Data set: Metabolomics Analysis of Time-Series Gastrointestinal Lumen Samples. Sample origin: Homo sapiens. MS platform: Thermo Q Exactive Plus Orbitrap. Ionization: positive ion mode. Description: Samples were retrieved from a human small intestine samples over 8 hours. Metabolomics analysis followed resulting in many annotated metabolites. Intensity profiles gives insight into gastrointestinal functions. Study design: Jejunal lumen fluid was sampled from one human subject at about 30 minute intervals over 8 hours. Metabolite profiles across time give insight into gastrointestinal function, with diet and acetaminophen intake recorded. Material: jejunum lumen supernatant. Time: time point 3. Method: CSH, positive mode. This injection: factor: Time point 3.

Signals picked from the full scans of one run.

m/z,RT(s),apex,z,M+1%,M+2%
130.1618,341,1.0e5,-,-,-
135.1020,341,6.7e5,1,6,-
563.4692,341,2.7e5,1,43,-
159.0271,341,1.2e5,-,-,-
214.1233,341,1.1e5,-,-,-
214.1132,342,2.1e5,-,-,-
297.2912,342,1.8e5,-,-,-
214.0608,342,1.1e5,-,-,-
196.2201,342,1.1e5,-,-,-
582.5584,342,1.1e5,-,-,-
650.5737,342,1.0e5,-,-,-
214.1482,343,7.0e5,1,12,-
522.5990,343,6.5e5,1,44,-
625.6266,343,2.8e5,1,40,-
576.4772,343,2.7e5,1,44,-
950.7826,343,2.6e5,-,-,-
639.6421,343,2.4e5,1,49,-
608.5270,343,1.5e5,-,-,-
585.4510,343,1.2e5,1,31,-
733.6238,343,1.2e5,1,69,-
488.8741,343,2.1e5,-,-,-
294.9400,344,2.5e5,-,-,-
951.7854,344,1.8e5,-,-,-
197.1682,345,1.0e5,-,-,-
786.6038,345,4.3e5,-,-,-
748.5882,345,4.0e5,1,42,-
214.1095,345,3.4e5,-,-,-
198.1958,345,1.2e5,-,-,-
198.1775,346,3.0e5,-,-,-
186.2224,346,1.2e5,-,-,-
135.1020,346,5.3e5,-,-,-
284.9112,346,1.1e5,-,-,-
156.1390,346,1.1e5,-,-,-
187.0582,347,2.1e5,-,-,-
429.2417,347,7.8e5,-,-,-
803.5464,347,3.4e5,-,-,-
787.6070,347,2.7e5,-,-,-
217.1055,347,2.1e5,-,-,-
225.1968,347,1.7e5,-,-,-
336.2521,347,1.6e5,-,-,-
173.0791,347,1.5e5,-,-,-
150.0273,347,1.2e5,-,-,-
214.0356,348,5.5e5,-,-,-
320.2572,348,3.1e5,-,-,-
498.9026,348,1.2e5,-,-,-
214.1448,348,4.8e5,-,-,-
424.8981,348,2.2e5,-,-,-
586.5194,348,1.9e5,1,47,-
745.6241,348,1.5e5,1,74,-
198.1966,348,1.3e5,-,-,-
131.1633,349,5.9e5,-,-,-
158.9646,349,3.0e5,-,-,-
430.2451,349,2.4e5,-,-,-
564.5370,349,1.8e5,1,21,-
346.8822,349,1.5e5,-,-,-
534.8744,349,1.5e5,-,-,-
135.1020,350,6.6e5,-,-,-
608.8788,350,1.8e5,-,-,-
315.2113,350,1.4e5,-,-,-
128.9539,350,1.0e5,-,-,-
196.1619,351,1.3e5,-,-,-
547.3472,351,3.6e5,-,-,-
603.3141,351,2.1e5,1,61,-
964.7850,351,1.2e5,1,56,-
556.8621,351,1.1e5,-,-,-
692.4827,352,7.8e5,1,48,14
720.5145,352,7.2e5,1,53,18
675.4564,352,2.9e5,1,45,-
318.2417,352,2.2e5,-,-,-
278.8943,352,1.8e5,-,-,-
936.7529,352,1.5e5,1,83,-
977.6178,352,1.5e5,1,88,-
436.3289,352,1.3e5,-,-,-
697.4381,352,1.1e5,-,-,-
218.9206,352,2.0e5,-,-,-
158.0199,352,1.1e5,-,-,-
354.8959,352,1.1e5,-,-,-
422.8833,352,1.1e5,-,-,-
548.3495,353,1.4e5,-,-,-
941.7093,353,2.1e5,1,60,-
196.1809,353,1.7e5,-,-,-
540.8913,354,2.5e5,-,-,-
804.5491,355,1.6e5,-,-,-
138.1282,355,1.4e5,-,-,-
530.8623,355,1.4e5,-,-,-
969.7393,356,1.2e5,1,85,-
602.5200,356,3.2e5,1,33,-
553.3706,356,3.1e5,1,31,-
616.5357,356,2.3e5,1,41,-
720.5922,356,2.0e5,1,56,-
124.0874,356,1.1e5,-,-,-
196.1198,356,1.0e5,-,-,-
515.4147,356,3.6e5,1,31,-
559.5196,356,2.0e5,1,46,-
927.6743,356,1.3e5,1,65,-
237.0770,356,1.2e5,-,-,-
159.0270,356,1.1e5,-,-,-
537.5373,357,5.7e5,1,38,-
362.9276,357,5.5e5,-,-,-
216.9234,357,5.2e5,-,-,-
